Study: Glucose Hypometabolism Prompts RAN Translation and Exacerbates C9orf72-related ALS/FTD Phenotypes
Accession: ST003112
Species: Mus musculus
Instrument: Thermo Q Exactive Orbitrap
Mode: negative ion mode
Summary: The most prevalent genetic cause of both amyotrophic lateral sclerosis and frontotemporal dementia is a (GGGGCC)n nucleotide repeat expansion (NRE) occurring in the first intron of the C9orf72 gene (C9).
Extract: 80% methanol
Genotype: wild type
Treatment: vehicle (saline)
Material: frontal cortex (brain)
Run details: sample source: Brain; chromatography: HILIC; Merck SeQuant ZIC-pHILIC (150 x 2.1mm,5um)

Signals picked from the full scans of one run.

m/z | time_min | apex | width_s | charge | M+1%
312.025 | 11.79 | 3.7e5 | 9 | - | -
346.054 | 11.83 | 3.0e6 | 11 | 1 | 10
243.027 | 11.87 | 3.2e5 | 11 | - | -
404.059 | 11.89 | 6.2e5 | 10 | 1 | 8
116.072 | 11.89 | 4.3e5 | 29 | - | -
124.040 | 11.89 | 3.5e5 | 144 | - | -
130.051 | 11.93 | 1.3e7 | 6 | - | -
174.029 | 11.93 | 2.3e6 | 10 | - | -
174.103 | 11.93 | 2.2e6 | 11 | - | -
558.064 | 11.93 | 8.2e5 | 13 | 1 | 21
175.038 | 11.95 | 3.1e6 | 14 | - | -
174.040 | 11.97 | 7.5e8 | 13 | 1 | 7
349.088 | 11.97 | 3.8e6 | 14 | 1 | 13
371.070 | 11.97 | 2.0e6 | 13 | 1 | 14
88.040 | 11.97 | 1.3e6 | 10 | 1 | 2
174.357 | 11.97 | 4.9e5 | 12 | - | -
173.727 | 11.97 | 4.7e5 | 10 | - | -
71.014 | 11.97 | 3.2e5 | 5 | - | -
114.019 | 11.99 | 6.3e6 | 14 | 1 | 4
89.024 | 11.99 | 4.1e6 | 7 | - | -
156.030 | 11.99 | 4.1e6 | 10 | 1 | 8
115.003 | 11.99 | 1.7e6 | 16 | - | -
112.040 | 11.99 | 1.6e6 | 17 | 1 | 9
256.043 | 11.99 | 5.1e5 | 17 | - | -
174.035 | 12.01 | 1.8e7 | 10 | - | -
130.051 | 12.03 | 1.3e7 | 8 | 1 | 7
174.048 | 12.03 | 7.4e6 | 8 | - | -
174.051 | 12.03 | 3.1e6 | 11 | - | -
128.035 | 12.05 | 5.9e6 | 292 | - | -
173.981 | 12.05 | 2.7e6 | 13 | - | -
323.028 | 12.05 | 1.0e6 | 12 | 1 | 9
174.055 | 12.07 | 9.9e5 | 12 | - | -
131.035 | 12.11 | 4.4e5 | 16 | - | -
426.022 | 12.13 | 2.8e6 | 13 | 1 | 10
161.045 | 12.13 | 3.8e5 | 10 | - | -
333.059 | 12.15 | 6.4e5 | 11 | 1 | 12
101.024 | 12.17 | 7.1e5 | 6 | - | -
89.024 | 12.19 | 4.2e6 | 13 | - | -
445.052 | 12.19 | 1.4e6 | 12 | 1 | 13
112.040 | 12.23 | 5.1e5 | 10 | - | -
